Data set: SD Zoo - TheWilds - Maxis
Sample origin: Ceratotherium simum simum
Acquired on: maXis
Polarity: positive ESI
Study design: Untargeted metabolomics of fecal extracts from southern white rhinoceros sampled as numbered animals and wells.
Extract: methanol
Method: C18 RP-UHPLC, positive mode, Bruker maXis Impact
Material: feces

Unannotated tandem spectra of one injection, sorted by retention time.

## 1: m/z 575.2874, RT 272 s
mass:123.044 rel:15
mass:137.062 rel:7
mass:140.072 rel:65
mass:141.074 rel:9
mass:148.077 rel:64
mass:149.080 rel:16
mass:225.143 rel:8
mass:229.178 rel:9
mass:241.170 rel:21
mass:242.181 rel:7
mass:269.130 rel:12
mass:271.148 rel:9
mass:287.139 rel:100
mass:288.144 rel:9
mass:289.156 rel:45
mass:290.161 rel:15
mass:295.148 rel:7
mass:305.151 rel:14
mass:331.078 rel:10
mass:333.177 rel:7
mass:392.197 rel:11
mass:417.194 rel:19
mass:434.207 rel:25
mass:435.212 rel:23
mass:436.217 rel:11
mass:541.281 rel:8
mass:573.278 rel:9
mass:575.280 rel:23

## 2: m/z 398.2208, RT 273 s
mass:100.077 rel:3
mass:107.050 rel:96
mass:108.052 rel:12
mass:112.114 rel:4
mass:119.048 rel:3
mass:121.065 rel:6
mass:123.080 rel:4
mass:129.138 rel:3
mass:145.107 rel:4
mass:147.044 rel:4
mass:149.061 rel:8
mass:178.085 rel:3
mass:205.133 rel:3
mass:206.119 rel:100
mass:207.122 rel:16
mass:209.084 rel:4
mass:211.094 rel:4
mass:233.135 rel:3
mass:237.110 rel:3
mass:239.093 rel:3
mass:250.165 rel:3
mass:263.139 rel:3
mass:277.193 rel:30
mass:278.195 rel:9
mass:289.100 rel:8
mass:336.260 rel:3
mass:396.307 rel:3

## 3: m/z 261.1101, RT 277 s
mass:94.067 rel:9
mass:122.061 rel:29
mass:123.068 rel:8
mass:138.092 rel:7
mass:144.082 rel:8
mass:158.103 rel:8
mass:161.105 rel:8
mass:174.115 rel:16
mass:186.126 rel:10
mass:187.126 rel:11
mass:188.096 rel:9
mass:188.134 rel:15
mass:189.102 rel:29
mass:190.107 rel:9
mass:199.100 rel:9
mass:201.068 rel:9
mass:201.105 rel:9
mass:203.118 rel:8
mass:203.155 rel:21
mass:214.126 rel:12
mass:215.087 rel:10
mass:215.118 rel:15
mass:216.129 rel:32
mass:229.097 rel:9
mass:230.105 rel:13
mass:231.150 rel:100
mass:232.151 rel:17
mass:259.144 rel:27

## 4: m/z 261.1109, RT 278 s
mass:94.066 rel:15
mass:122.061 rel:23
mass:131.002 rel:10
mass:137.025 rel:34
mass:138.090 rel:9
mass:144.080 rel:8
mass:173.108 rel:8
mass:187.094 rel:10
mass:187.122 rel:13
mass:188.136 rel:32
mass:189.102 rel:19
mass:199.103 rel:8
mass:201.068 rel:9
mass:201.105 rel:8
mass:202.109 rel:15
mass:203.117 rel:13
mass:203.154 rel:23
mass:214.123 rel:13
mass:215.081 rel:14
mass:215.123 rel:14
mass:216.130 rel:27
mass:217.133 rel:8
mass:219.174 rel:8
mass:229.099 rel:8
mass:231.151 rel:100
mass:232.151 rel:19
mass:259.145 rel:22
mass:261.107 rel:14

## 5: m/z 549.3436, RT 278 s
mass:299.175 rel:40
mass:300.184 rel:100
mass:301.189 rel:21
mass:424.262 rel:10
mass:425.268 rel:15
mass:426.270 rel:5
mass:549.346 rel:31

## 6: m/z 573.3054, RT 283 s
mass:140.072 rel:5
mass:181.085 rel:5
mass:225.141 rel:5
mass:237.109 rel:4
mass:239.156 rel:12
mass:241.172 rel:4
mass:243.186 rel:20
mass:251.122 rel:6
mass:255.186 rel:100
mass:256.190 rel:26
mass:282.169 rel:5
mass:287.141 rel:12
mass:299.059 rel:4
mass:299.141 rel:5
mass:305.152 rel:6
mass:311.141 rel:7
mass:313.121 rel:9
mass:315.133 rel:12
mass:389.251 rel:14
mass:390.254 rel:5
mass:403.228 rel:5
mass:411.327 rel:12
mass:412.325 rel:4
mass:434.208 rel:16
mass:450.198 rel:5
mass:555.288 rel:17
mass:556.294 rel:7
mass:573.307 rel:20

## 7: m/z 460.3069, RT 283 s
mass:121.102 rel:2
mass:123.043 rel:5
mass:123.081 rel:2
mass:147.118 rel:2
mass:149.014 rel:2
mass:149.102 rel:1
mass:150.094 rel:3
mass:159.120 rel:2
mass:163.077 rel:2
mass:174.092 rel:18
mass:179.069 rel:3
mass:200.137 rel:2
mass:251.102 rel:3
mass:279.109 rel:2
mass:316.186 rel:2
mass:329.161 rel:2
mass:444.283 rel:3
mass:458.219 rel:2
mass:460.307 rel:100

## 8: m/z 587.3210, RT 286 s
mass:146.061 rel:7
mass:181.083 rel:6
mass:209.079 rel:5
mass:227.154 rel:4
mass:237.110 rel:4
mass:239.154 rel:8
mass:243.185 rel:10
mass:244.185 rel:5
mass:253.169 rel:5
mass:254.177 rel:6
mass:255.187 rel:100
mass:256.193 rel:15
mass:269.135 rel:7
mass:283.147 rel:8
mass:287.125 rel:4
mass:301.153 rel:4
mass:305.125 rel:4
mass:313.118 rel:12
mass:327.136 rel:12
mass:329.081 rel:4
mass:329.150 rel:12
mass:330.160 rel:4
mass:339.169 rel:5
mass:389.246 rel:10
mass:448.186 rel:6
mass:555.297 rel:48
mass:556.299 rel:20
mass:569.283 rel:5

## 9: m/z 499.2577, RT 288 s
mass:123.044 rel:6
mass:137.059 rel:2
mass:221.117 rel:2
mass:231.093 rel:4
mass:251.097 rel:5
mass:253.143 rel:3
mass:257.110 rel:5
mass:267.124 rel:3
mass:269.107 rel:42
mass:270.112 rel:5
mass:273.112 rel:3
mass:287.118 rel:64
mass:288.122 rel:9
mass:293.177 rel:3
mass:295.151 rel:2
mass:305.129 rel:100
mass:306.131 rel:13
mass:307.134 rel:2
mass:323.140 rel:11
mass:386.267 rel:6
mass:404.281 rel:5
mass:499.258 rel:11

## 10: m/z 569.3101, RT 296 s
mass:137.059 rel:4
mass:146.062 rel:4
mass:191.152 rel:3
mass:197.073 rel:3
mass:209.079 rel:3
mass:226.118 rel:3
mass:226.150 rel:4
mass:237.112 rel:4
mass:239.119 rel:4
mass:243.186 rel:21
mass:244.187 rel:6
mass:255.187 rel:100
mass:256.191 rel:19
mass:267.117 rel:7
mass:269.133 rel:4
mass:283.118 rel:3
mass:287.142 rel:11
mass:299.140 rel:5
mass:305.155 rel:6
mass:309.126 rel:4
mass:311.143 rel:5
mass:315.133 rel:4
mass:327.135 rel:9
mass:363.224 rel:3
mass:389.241 rel:3
mass:566.403 rel:8
mass:567.402 rel:5
mass:569.314 rel:43

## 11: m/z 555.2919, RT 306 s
mass:123.043 rel:13
mass:226.150 rel:6
mass:237.103 rel:7
mass:240.166 rel:6
mass:243.185 rel:13
mass:255.188 rel:100
mass:256.190 rel:22
mass:267.115 rel:7
mass:267.150 rel:30
mass:269.158 rel:7
mass:271.143 rel:5
mass:311.134 rel:8
mass:360.175 rel:6
mass:360.209 rel:10
mass:371.203 rel:6
mass:374.184 rel:6
mass:375.194 rel:7
mass:386.225 rel:83
mass:387.230 rel:40
mass:388.236 rel:36
mass:389.243 rel:15
mass:390.249 rel:5
mass:430.213 rel:10
mass:432.193 rel:23
mass:434.206 rel:10
mass:538.416 rel:7
mass:539.422 rel:6
mass:553.284 rel:59

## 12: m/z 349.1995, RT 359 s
mass:95.087 rel:4
mass:107.085 rel:6
mass:231.072 rel:4
mass:235.093 rel:5
mass:291.157 rel:7
mass:293.138 rel:12
mass:347.179 rel:5
mass:349.199 rel:100

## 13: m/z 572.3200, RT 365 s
mass:122.061 rel:22
mass:123.042 rel:15
mass:140.070 rel:13
mass:158.081 rel:32
mass:176.094 rel:11
mass:195.098 rel:8
mass:237.111 rel:12
mass:251.129 rel:8
mass:267.120 rel:11
mass:295.154 rel:7
mass:299.220 rel:100
mass:299.257 rel:83
mass:300.225 rel:20
mass:300.259 rel:17
mass:313.119 rel:9
mass:325.118 rel:9
mass:377.169 rel:14
mass:383.187 rel:15
mass:388.204 rel:7
mass:395.178 rel:11
mass:432.195 rel:16
mass:496.249 rel:7
mass:500.278 rel:14
mass:542.275 rel:8
mass:555.259 rel:22
mass:556.260 rel:10
mass:569.279 rel:63
mass:570.279 rel:45

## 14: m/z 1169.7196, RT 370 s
mass:127.039 rel:4
mass:179.071 rel:4
mass:918.552 rel:4
mass:1169.715 rel:100

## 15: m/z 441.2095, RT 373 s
mass:95.090 rel:8
mass:97.059 rel:6
mass:98.985 rel:47
mass:123.044 rel:13
mass:137.058 rel:7
mass:149.098 rel:6
mass:155.011 rel:100
mass:165.051 rel:11
mass:165.075 rel:6
mass:175.147 rel:7
mass:183.058 rel:5
mass:193.087 rel:12
mass:223.093 rel:8
mass:237.108 rel:16
mass:251.123 rel:9
mass:279.127 rel:5
mass:295.150 rel:8
mass:299.255 rel:9
mass:384.328 rel:5
mass:395.202 rel:6
mass:441.204 rel:9

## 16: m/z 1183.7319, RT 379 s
mass:129.103 rel:1
mass:183.150 rel:1
mass:211.146 rel:1
mass:252.197 rel:2
mass:340.192 rel:1
mass:374.209 rel:1
mass:445.280 rel:1
mass:488.278 rel:1
mass:503.241 rel:1
mass:542.315 rel:3
mass:569.278 rel:2
mass:574.319 rel:1
mass:583.376 rel:1
mass:601.370 rel:1
mass:602.306 rel:1
mass:705.419 rel:1
mass:730.415 rel:2
mass:765.517 rel:1
mass:793.496 rel:1
mass:804.450 rel:2
mass:805.456 rel:1
mass:843.493 rel:1
mass:921.589 rel:1
mass:922.610 rel:1
mass:932.540 rel:3
mass:1055.636 rel:1
mass:1155.762 rel:1
mass:1183.735 rel:100

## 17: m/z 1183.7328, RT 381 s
mass:129.103 rel:2
mass:183.152 rel:3
mass:203.136 rel:1
mass:211.144 rel:1
mass:224.199 rel:2
mass:252.201 rel:1
mass:340.189 rel:4
mass:360.191 rel:1
mass:453.263 rel:2
mass:454.319 rel:1
mass:461.354 rel:1
mass:469.352 rel:1
mass:473.281 rel:1
mass:524.302 rel:1
mass:542.320 rel:3
mass:543.315 rel:1
mass:569.271 rel:2
mass:601.383 rel:3
mass:602.380 rel:1
mass:642.439 rel:1
mass:731.416 rel:1
mass:731.472 rel:1
mass:804.451 rel:3
mass:805.457 rel:1
mass:932.547 rel:3
mass:933.531 rel:1
mass:1155.749 rel:1
mass:1183.733 rel:100

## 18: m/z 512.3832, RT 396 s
mass:80.950 rel:4
mass:123.042 rel:7
mass:137.059 rel:3
mass:153.054 rel:3
mass:181.088 rel:5
mass:191.070 rel:3
mass:197.079 rel:5
mass:209.078 rel:10
mass:221.113 rel:4
mass:235.132 rel:4
mass:237.108 rel:4
mass:267.121 rel:5
mass:295.150 rel:3
mass:311.147 rel:4
mass:325.165 rel:3
mass:327.293 rel:12
mass:451.227 rel:3
mass:452.223 rel:23
mass:453.237 rel:3
mass:455.313 rel:10
mass:471.274 rel:4
mass:477.295 rel:22
mass:478.296 rel:7
mass:479.312 rel:3
mass:489.292 rel:4
mass:507.304 rel:4
mass:510.287 rel:3
mass:512.383 rel:100

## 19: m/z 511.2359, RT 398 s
mass:135.080 rel:3
mass:139.007 rel:2
mass:165.051 rel:3
mass:173.024 rel:3
mass:193.084 rel:4
mass:209.084 rel:2
mass:251.094 rel:2
mass:251.130 rel:3
mass:293.117 rel:2
mass:313.126 rel:3
mass:325.166 rel:2
mass:327.291 rel:4
mass:328.293 rel:3
mass:439.216 rel:3
mass:452.220 rel:14
mass:453.217 rel:5
mass:455.310 rel:3
mass:477.297 rel:6
mass:489.287 rel:2
mass:509.269 rel:2
mass:509.315 rel:2
mass:511.235 rel:100

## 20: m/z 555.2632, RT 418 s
mass:197.080 rel:2
mass:237.111 rel:3
mass:464.219 rel:2
mass:465.230 rel:7
mass:466.233 rel:4
mass:509.251 rel:3
mass:523.272 rel:5
mass:524.278 rel:4
mass:525.281 rel:3
mass:526.282 rel:2
mass:535.271 rel:4
mass:537.246 rel:3
mass:538.253 rel:3
mass:552.268 rel:13
mass:553.282 rel:100
mass:555.262 rel:54

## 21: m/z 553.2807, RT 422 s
mass:123.043 rel:3
mass:237.111 rel:3
mass:449.227 rel:2
mass:465.228 rel:2
mass:479.278 rel:2
mass:481.292 rel:4
mass:507.238 rel:3
mass:521.259 rel:3
mass:522.228 rel:13
mass:523.233 rel:6
mass:523.271 rel:8
mass:524.234 rel:2
mass:524.278 rel:5
mass:525.284 rel:7
mass:535.269 rel:4
mass:551.266 rel:94
mass:551.349 rel:2
mass:553.281 rel:100

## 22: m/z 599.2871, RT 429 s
mass:107.086 rel:6
mass:123.043 rel:11
mass:165.094 rel:10
mass:177.090 rel:9
mass:179.109 rel:7
mass:181.083 rel:13
mass:193.086 rel:7
mass:195.098 rel:17
mass:207.101 rel:8
mass:209.082 rel:7
mass:265.255 rel:7
mass:267.116 rel:7
mass:295.151 rel:8
mass:299.260 rel:6
mass:467.220 rel:7
mass:494.237 rel:10
mass:510.225 rel:19
mass:511.236 rel:100
mass:512.237 rel:42
mass:527.250 rel:7
mass:539.278 rel:6
mass:541.248 rel:7
mass:542.255 rel:100
mass:543.258 rel:41
mass:544.261 rel:15
mass:567.258 rel:47
mass:568.266 rel:17
mass:599.289 rel:19

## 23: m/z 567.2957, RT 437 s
mass:123.046 rel:3
mass:181.087 rel:3
mass:195.098 rel:3
mass:197.083 rel:3
mass:209.077 rel:3
mass:237.113 rel:3
mass:251.128 rel:3
mass:267.119 rel:2
mass:269.132 rel:2
mass:279.123 rel:3
mass:291.115 rel:3
mass:293.138 rel:3
mass:295.153 rel:5
mass:387.250 rel:2
mass:479.240 rel:3
mass:506.237 rel:2
mass:508.276 rel:3
mass:519.229 rel:4
mass:523.275 rel:11
mass:524.282 rel:7
mass:537.250 rel:5
mass:552.270 rel:2
mass:565.249 rel:19
mass:565.332 rel:4
mass:565.379 rel:3
mass:567.298 rel:100

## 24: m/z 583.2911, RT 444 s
mass:123.045 rel:6
mass:137.056 rel:4
mass:181.097 rel:3
mass:197.076 rel:6
mass:209.079 rel:5
mass:211.096 rel:4
mass:221.121 rel:5
mass:223.095 rel:7
mass:251.125 rel:4
mass:253.105 rel:3
mass:293.134 rel:4
mass:295.156 rel:4
mass:311.152 rel:4
mass:409.215 rel:4
mass:511.303 rel:4
mass:523.243 rel:13
mass:524.246 rel:11
mass:554.259 rel:4
mass:555.173 rel:5
mass:556.185 rel:4
mass:581.232 rel:6
mass:581.297 rel:5
mass:583.294 rel:100

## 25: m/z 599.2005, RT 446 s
mass:181.085 rel:4
mass:469.132 rel:5
mass:470.146 rel:20
mass:471.146 rel:10
mass:472.143 rel:11
mass:473.140 rel:4
mass:484.166 rel:8
mass:485.156 rel:5
mass:486.159 rel:10
mass:488.160 rel:5
mass:497.133 rel:4
mass:497.172 rel:5
mass:498.177 rel:7
mass:499.140 rel:5
mass:499.181 rel:28
mass:500.185 rel:15
mass:501.183 rel:18
mass:502.183 rel:7
mass:503.177 rel:5
mass:556.183 rel:5
mass:570.160 rel:28
mass:571.206 rel:100
mass:572.157 rel:16
mass:572.208 rel:34
mass:573.202 rel:59
mass:574.206 rel:24
mass:575.203 rel:25
mass:599.199 rel:70

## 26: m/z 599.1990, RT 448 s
mass:123.045 rel:7
mass:343.230 rel:6
mass:469.143 rel:12
mass:470.146 rel:12
mass:471.151 rel:7
mass:472.137 rel:8
mass:484.160 rel:7
mass:485.164 rel:5
mass:486.157 rel:5
mass:498.181 rel:7
mass:499.183 rel:21
mass:500.186 rel:20
mass:501.188 rel:19
mass:502.178 rel:8
mass:503.185 rel:6
mass:553.199 rel:5
mass:555.193 rel:6
mass:556.180 rel:6
mass:570.173 rel:20
mass:571.204 rel:100
mass:572.159 rel:13
mass:572.210 rel:41
mass:573.201 rel:49
mass:574.153 rel:9
mass:574.207 rel:23
mass:575.202 rel:19
mass:597.411 rel:13
mass:599.200 rel:81

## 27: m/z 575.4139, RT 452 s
mass:123.042 rel:7
mass:133.065 rel:5
mass:137.057 rel:6
mass:165.054 rel:6
mass:179.108 rel:4
mass:181.084 rel:8
mass:195.102 rel:5
mass:237.112 rel:8
mass:248.140 rel:4
mass:253.145 rel:4
mass:255.119 rel:6
mass:291.161 rel:4
mass:293.144 rel:4
mass:295.158 rel:6
mass:309.129 rel:4
mass:385.180 rel:4
mass:573.293 rel:4
mass:573.348 rel:5
mass:575.410 rel:100

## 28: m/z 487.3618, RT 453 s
mass:97.066 rel:2
mass:123.043 rel:2
mass:131.002 rel:2
mass:133.102 rel:11
mass:149.097 rel:4
mass:153.094 rel:2
mass:189.049 rel:2
mass:209.076 rel:4
mass:223.093 rel:2
mass:237.109 rel:2
mass:283.120 rel:2
mass:487.361 rel:100

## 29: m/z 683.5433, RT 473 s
mass:123.042 rel:7
mass:137.059 rel:4
mass:179.072 rel:4
mass:195.103 rel:6
mass:197.077 rel:5
mass:209.082 rel:5
mass:211.094 rel:6
mass:221.116 rel:3
mass:237.113 rel:10
mass:251.130 rel:3
mass:277.144 rel:4
mass:311.147 rel:5
mass:323.153 rel:5
mass:350.906 rel:3
mass:351.175 rel:4
mass:351.266 rel:3
mass:353.267 rel:100
mass:354.271 rel:16
mass:407.245 rel:3
mass:449.242 rel:4
mass:681.308 rel:4

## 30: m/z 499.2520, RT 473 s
mass:123.044 rel:53
mass:137.059 rel:46
mass:164.081 rel:16
mass:179.107 rel:19
mass:181.086 rel:44
mass:193.085 rel:41
mass:195.101 rel:46
mass:197.078 rel:26
mass:209.074 rel:21
mass:211.093 rel:16
mass:235.131 rel:17
mass:237.110 rel:100
mass:238.113 rel:20
mass:239.127 rel:18
mass:251.127 rel:43
mass:253.104 rel:15
mass:253.143 rel:34
mass:267.121 rel:18
mass:279.127 rel:16
mass:295.150 rel:33
mass:307.157 rel:18
mass:309.133 rel:15
mass:309.167 rel:18
mass:310.147 rel:15
mass:311.145 rel:17
mass:325.157 rel:18
mass:331.220 rel:23
mass:369.188 rel:18

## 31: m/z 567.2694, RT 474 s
mass:123.043 rel:3
mass:139.074 rel:2
mass:179.067 rel:3
mass:181.083 rel:3
mass:195.099 rel:3
mass:209.081 rel:2
mass:211.092 rel:2
mass:237.111 rel:4
mass:269.136 rel:2
mass:295.152 rel:5
mass:449.232 rel:2
mass:495.281 rel:5
mass:496.279 rel:3
mass:506.275 rel:3
mass:507.245 rel:3
mass:509.215 rel:4
mass:510.238 rel:4
mass:511.223 rel:2
mass:522.261 rel:8
mass:523.268 rel:9
mass:524.245 rel:14
mass:525.247 rel:5
mass:533.261 rel:5
mass:534.250 rel:2
mass:535.233 rel:2
mass:536.269 rel:3
mass:539.266 rel:9
mass:565.281 rel:100

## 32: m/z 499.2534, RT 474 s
mass:121.063 rel:19
mass:123.043 rel:100
mass:137.054 rel:19
mass:177.085 rel:30
mass:179.067 rel:27
mass:179.105 rel:24
mass:181.083 rel:57
mass:195.099 rel:23
mass:197.080 rel:30
mass:237.111 rel:68
mass:251.127 rel:56
mass:295.152 rel:30
mass:309.166 rel:46
mass:325.163 rel:24
mass:331.217 rel:22
mass:337.165 rel:21
mass:351.204 rel:28
mass:369.195 rel:20
mass:497.242 rel:26
mass:497.277 rel:48

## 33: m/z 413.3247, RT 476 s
mass:95.088 rel:3
mass:109.103 rel:4
mass:123.043 rel:6
mass:123.082 rel:4
mass:165.052 rel:6
mass:179.068 rel:6
mass:209.081 rel:11
mass:237.111 rel:3
mass:331.217 rel:6
mass:343.223 rel:8
mass:345.238 rel:4
mass:411.235 rel:4
mass:413.325 rel:100

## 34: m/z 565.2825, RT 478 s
mass:121.063 rel:4
mass:123.042 rel:12
mass:137.058 rel:5
mass:153.047 rel:4
mass:175.033 rel:5
mass:177.092 rel:5
mass:179.070 rel:4
mass:187.147 rel:4
mass:197.080 rel:4
mass:211.093 rel:4
mass:235.128 rel:4
mass:237.109 rel:5
mass:267.118 rel:4
mass:277.138 rel:4
mass:295.148 rel:6
mass:311.306 rel:4
mass:323.153 rel:7
mass:335.181 rel:3
mass:507.249 rel:5
mass:509.226 rel:4
mass:511.223 rel:4
mass:518.236 rel:4
mass:523.270 rel:7
mass:524.245 rel:9
mass:525.257 rel:4
mass:536.242 rel:5
mass:563.325 rel:4
mass:565.282 rel:100

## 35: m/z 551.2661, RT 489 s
mass:81.070 rel:5
mass:119.087 rel:6
mass:123.043 rel:10
mass:137.056 rel:5
mass:139.076 rel:6
mass:153.093 rel:5
mass:163.076 rel:5
mass:179.071 rel:5
mass:179.101 rel:5
mass:181.081 rel:6
mass:193.083 rel:5
mass:197.080 rel:13
mass:209.077 rel:10
mass:211.097 rel:6
mass:237.111 rel:12
mass:239.097 rel:6
mass:265.105 rel:5
mass:267.121 rel:6
mass:279.133 rel:6
mass:293.138 rel:6
mass:309.170 rel:6
mass:323.150 rel:7
mass:475.248 rel:6
mass:478.239 rel:5
mass:523.273 rel:13
mass:524.286 rel:5
mass:549.250 rel:13
mass:551.268 rel:100

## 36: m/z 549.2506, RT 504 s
mass:123.045 rel:13
mass:193.082 rel:7
mass:195.098 rel:4
mass:197.077 rel:3
mass:209.080 rel:5
mass:221.111 rel:3
mass:237.111 rel:10
mass:253.109 rel:4
mass:293.132 rel:3
mass:307.157 rel:6
mass:363.168 rel:3
mass:448.258 rel:3
mass:461.267 rel:3
mass:477.269 rel:4
mass:489.217 rel:6
mass:490.235 rel:4
mass:491.260 rel:3
mass:503.248 rel:9
mass:506.265 rel:3
mass:522.250 rel:4
mass:523.273 rel:3
mass:546.350 rel:3
mass:549.251 rel:100

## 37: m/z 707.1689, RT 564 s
mass:123.043 rel:5
mass:137.054 rel:3
mass:181.085 rel:6
mass:193.083 rel:2
mass:195.100 rel:3
mass:197.078 rel:7
mass:209.081 rel:2
mass:211.099 rel:4
mass:221.117 rel:2
mass:237.113 rel:5
mass:251.124 rel:2
mass:267.120 rel:3
mass:283.118 rel:3
mass:289.141 rel:2
mass:293.138 rel:3
mass:295.156 rel:4
mass:327.149 rel:3
mass:356.067 rel:2
mass:357.064 rel:2
mass:357.156 rel:2
mass:365.196 rel:4
mass:367.178 rel:3
mass:369.192 rel:3
mass:385.182 rel:2
mass:409.224 rel:3
mass:423.197 rel:2
mass:705.371 rel:3
mass:707.168 rel:100

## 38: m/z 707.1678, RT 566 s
mass:123.042 rel:15
mass:137.059 rel:17
mass:165.059 rel:5
mass:181.086 rel:8
mass:195.098 rel:6
mass:209.080 rel:11
mass:223.093 rel:6
mass:226.948 rel:7
mass:237.113 rel:12
mass:251.124 rel:8
mass:283.115 rel:8
mass:293.136 rel:7
mass:295.153 rel:8
mass:307.158 rel:10
mass:309.171 rel:7
mass:311.146 rel:5
mass:319.224 rel:6
mass:323.150 rel:13
mass:337.160 rel:8
mass:345.166 rel:7
mass:351.182 rel:9
mass:365.192 rel:5
mass:367.175 rel:11
mass:369.191 rel:7
mass:435.197 rel:6
mass:705.335 rel:6
mass:705.381 rel:8
mass:707.168 rel:100

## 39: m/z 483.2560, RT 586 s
mass:123.043 rel:63
mass:137.059 rel:27
mass:177.091 rel:17
mass:179.070 rel:19
mass:181.084 rel:44
mass:193.084 rel:21
mass:195.100 rel:31
mass:197.082 rel:19
mass:209.078 rel:39
mass:223.095 rel:23
mass:235.133 rel:33
mass:237.110 rel:100
mass:251.128 rel:19
mass:253.103 rel:11
mass:253.144 rel:12
mass:255.120 rel:13
mass:267.120 rel:14
mass:293.136 rel:12
mass:295.116 rel:12
mass:295.153 rel:59
mass:296.154 rel:13
mass:309.160 rel:11
mass:311.145 rel:14
mass:311.186 rel:15
mass:353.196 rel:19
mass:421.225 rel:11
mass:481.245 rel:21
mass:483.257 rel:35

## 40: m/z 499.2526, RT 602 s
mass:123.043 rel:93
mass:137.058 rel:27
mass:163.075 rel:21
mass:165.052 rel:16
mass:177.091 rel:16
mass:179.068 rel:51
mass:179.106 rel:18
mass:181.085 rel:56
mass:182.092 rel:15
mass:193.086 rel:32
mass:195.099 rel:47
mass:197.079 rel:22
mass:209.079 rel:33
mass:223.094 rel:27
mass:235.130 rel:30
mass:237.110 rel:100
mass:238.114 rel:16
mass:239.088 rel:15
mass:251.127 rel:32
mass:253.107 rel:15
mass:255.123 rel:18
mass:295.152 rel:46
mass:309.167 rel:22
mass:311.144 rel:24
mass:325.161 rel:23
mass:351.179 rel:16
mass:497.238 rel:16
mass:497.272 rel:17

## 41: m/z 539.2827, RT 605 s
mass:123.043 rel:56
mass:132.989 rel:15
mass:137.058 rel:19
mass:177.088 rel:18
mass:179.070 rel:27
mass:181.084 rel:44
mass:193.085 rel:44
mass:195.104 rel:31
mass:197.079 rel:29
mass:209.079 rel:30
mass:221.115 rel:23
mass:223.094 rel:20
mass:235.130 rel:17
mass:237.112 rel:100
mass:251.125 rel:43
mass:253.100 rel:16
mass:277.145 rel:23
mass:282.279 rel:36
mass:293.135 rel:23
mass:295.118 rel:18
mass:295.151 rel:43
mass:296.156 rel:22
mass:307.155 rel:23
mass:309.167 rel:21
mass:311.150 rel:16
mass:353.195 rel:25
mass:537.263 rel:27
mass:539.278 rel:32

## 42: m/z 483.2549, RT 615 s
mass:123.042 rel:51
mass:137.058 rel:16
mass:163.072 rel:14
mass:177.091 rel:12
mass:179.069 rel:24
mass:181.084 rel:37
mass:193.084 rel:34
mass:195.101 rel:32
mass:207.101 rel:12
mass:209.078 rel:23
mass:223.093 rel:18
mass:235.130 rel:26
mass:237.110 rel:100
mass:238.112 rel:14
mass:239.090 rel:12
mass:251.127 rel:23
mass:255.121 rel:11
mass:277.143 rel:12
mass:293.135 rel:17
mass:293.174 rel:13
mass:295.152 rel:48
mass:296.153 rel:12
mass:311.144 rel:23
mass:351.177 rel:15
mass:353.193 rel:12
mass:481.242 rel:16
mass:481.274 rel:16
mass:483.255 rel:35

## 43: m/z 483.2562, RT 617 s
mass:121.063 rel:12
mass:123.043 rel:48
mass:137.057 rel:22
mass:163.072 rel:11
mass:165.054 rel:14
mass:177.089 rel:16
mass:179.068 rel:33
mass:179.102 rel:13
mass:181.084 rel:30
mass:193.084 rel:17
mass:195.100 rel:47
mass:197.076 rel:14
mass:207.098 rel:12
mass:209.077 rel:26
mass:209.115 rel:13
mass:223.093 rel:25
mass:235.133 rel:23
mass:237.110 rel:100
mass:238.113 rel:16
mass:251.127 rel:13
mass:267.122 rel:14
mass:293.135 rel:14
mass:295.152 rel:50
mass:296.156 rel:14
mass:323.146 rel:10
mass:353.192 rel:17
mass:481.239 rel:19
mass:483.252 rel:19

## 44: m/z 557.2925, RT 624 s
mass:121.062 rel:16
mass:123.042 rel:48
mass:137.057 rel:40
mass:165.054 rel:16
mass:179.068 rel:27
mass:181.084 rel:50
mass:183.064 rel:22
mass:193.082 rel:24
mass:195.100 rel:50
mass:197.082 rel:36
mass:209.078 rel:30
mass:211.092 rel:19
mass:223.093 rel:17
mass:235.132 rel:20
mass:237.110 rel:100
mass:251.128 rel:29
mass:255.120 rel:19
mass:293.136 rel:27
mass:293.172 rel:16
mass:295.120 rel:16
mass:295.153 rel:50
mass:309.171 rel:26
mass:311.145 rel:38
mass:351.181 rel:16
mass:425.212 rel:16
mass:555.281 rel:22
mass:555.313 rel:27
mass:557.290 rel:33

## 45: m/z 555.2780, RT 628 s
mass:123.042 rel:83
mass:137.060 rel:46
mass:179.069 rel:27
mass:181.083 rel:58
mass:193.083 rel:39
mass:195.099 rel:54
mass:197.079 rel:23
mass:211.095 rel:16
mass:221.117 rel:16
mass:223.093 rel:25
mass:226.952 rel:18
mass:235.129 rel:25
mass:237.110 rel:100
mass:239.087 rel:16
mass:251.126 rel:32
mass:253.103 rel:18
mass:253.142 rel:16
mass:255.123 rel:16
mass:277.137 rel:16
mass:283.117 rel:16
mass:291.159 rel:21
mass:293.136 rel:19
mass:295.151 rel:72
mass:307.158 rel:23
mass:309.165 rel:29
mass:311.146 rel:26
mass:351.179 rel:30
mass:553.279 rel:25

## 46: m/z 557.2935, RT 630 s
mass:123.043 rel:80
mass:137.059 rel:36
mass:158.965 rel:26
mass:165.053 rel:24
mass:179.068 rel:25
mass:181.083 rel:84
mass:193.083 rel:31
mass:195.100 rel:49
mass:197.079 rel:58
mass:209.077 rel:28
mass:223.096 rel:19
mass:226.954 rel:20
mass:235.130 rel:33
mass:237.111 rel:100
mass:251.126 rel:19
mass:255.121 rel:29
mass:267.122 rel:20
mass:293.138 rel:28
mass:295.150 rel:49
mass:309.166 rel:18
mass:311.147 rel:39
mass:351.178 rel:21
mass:367.172 rel:18
mass:369.189 rel:19
mass:427.226 rel:23
mass:555.270 rel:19
mass:555.307 rel:26
mass:557.296 rel:32

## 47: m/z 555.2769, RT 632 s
mass:123.043 rel:72
mass:137.057 rel:30
mass:151.072 rel:21
mass:158.965 rel:21
mass:177.090 rel:23
mass:179.070 rel:32
mass:179.106 rel:25
mass:181.083 rel:63
mass:193.084 rel:41
mass:195.101 rel:53
mass:197.080 rel:28
mass:209.082 rel:42
mass:216.924 rel:24
mass:223.094 rel:34
mass:226.956 rel:20
mass:235.131 rel:34
mass:237.111 rel:100
mass:249.113 rel:22
mass:251.127 rel:50
mass:253.107 rel:22
mass:253.139 rel:26
mass:293.177 rel:22
mass:295.152 rel:65
mass:309.136 rel:20
mass:309.167 rel:30
mass:311.146 rel:33
mass:553.304 rel:44
mass:555.280 rel:30

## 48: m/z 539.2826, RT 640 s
mass:123.042 rel:54
mass:137.060 rel:35
mass:179.068 rel:36
mass:179.104 rel:25
mass:181.084 rel:48
mass:193.085 rel:34
mass:195.101 rel:47
mass:209.075 rel:18
mass:211.094 rel:17
mass:223.095 rel:26
mass:235.132 rel:27
mass:237.110 rel:100
mass:238.115 rel:16
mass:251.126 rel:43
mass:253.106 rel:25
mass:265.140 rel:18
mass:267.122 rel:25
mass:277.140 rel:36
mass:282.280 rel:17
mass:293.142 rel:25
mass:293.168 rel:19
mass:295.151 rel:87
mass:311.147 rel:32
mass:351.176 rel:28
mass:353.192 rel:39
mass:369.186 rel:22
mass:537.260 rel:36
mass:539.281 rel:43

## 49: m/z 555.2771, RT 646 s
mass:121.063 rel:20
mass:123.042 rel:76
mass:137.058 rel:27
mass:163.074 rel:20
mass:179.067 rel:33
mass:181.084 rel:51
mass:193.084 rel:28
mass:195.099 rel:50
mass:197.079 rel:48
mass:211.094 rel:22
mass:223.096 rel:20
mass:226.952 rel:23
mass:235.130 rel:28
mass:237.110 rel:100
mass:238.115 rel:17
mass:251.128 rel:34
mass:253.106 rel:17
mass:265.107 rel:18
mass:267.118 rel:18
mass:295.151 rel:54
mass:307.151 rel:18
mass:309.131 rel:20
mass:309.166 rel:25
mass:311.149 rel:41
mass:325.160 rel:18
mass:369.194 rel:19
mass:553.273 rel:31
mass:555.273 rel:24

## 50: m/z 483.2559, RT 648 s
mass:123.042 rel:45
mass:137.058 rel:17
mass:163.073 rel:13
mass:177.089 rel:14
mass:179.068 rel:44
mass:179.105 rel:15
mass:181.084 rel:45
mass:193.084 rel:22
mass:195.100 rel:37
mass:197.079 rel:20
mass:209.079 rel:20
mass:221.115 rel:16
mass:223.095 rel:16
mass:235.131 rel:37
mass:237.111 rel:100
mass:238.111 rel:20
mass:251.126 rel:22
mass:255.120 rel:11
mass:277.144 rel:12
mass:279.118 rel:14
mass:293.136 rel:17
mass:295.152 rel:36
mass:309.138 rel:12
mass:351.178 rel:17
mass:353.195 rel:19
mass:481.246 rel:22
mass:481.274 rel:28
mass:483.257 rel:29

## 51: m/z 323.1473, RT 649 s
mass:111.009 rel:7
mass:123.044 rel:17
mass:169.051 rel:8
mass:177.087 rel:27
mass:179.068 rel:26
mass:183.063 rel:8
mass:189.052 rel:6
mass:191.029 rel:7
mass:191.065 rel:8
mass:193.086 rel:24
mass:195.097 rel:15
mass:209.078 rel:20
mass:219.098 rel:15
mass:221.114 rel:7
mass:223.093 rel:6
mass:235.132 rel:40
mass:236.140 rel:7
mass:237.110 rel:33
mass:263.126 rel:10
mass:263.164 rel:16
mass:265.104 rel:61
mass:265.141 rel:13
mass:265.177 rel:8
mass:267.119 rel:24
mass:321.130 rel:9
mass:321.166 rel:21
mass:321.203 rel:19
mass:323.147 rel:100
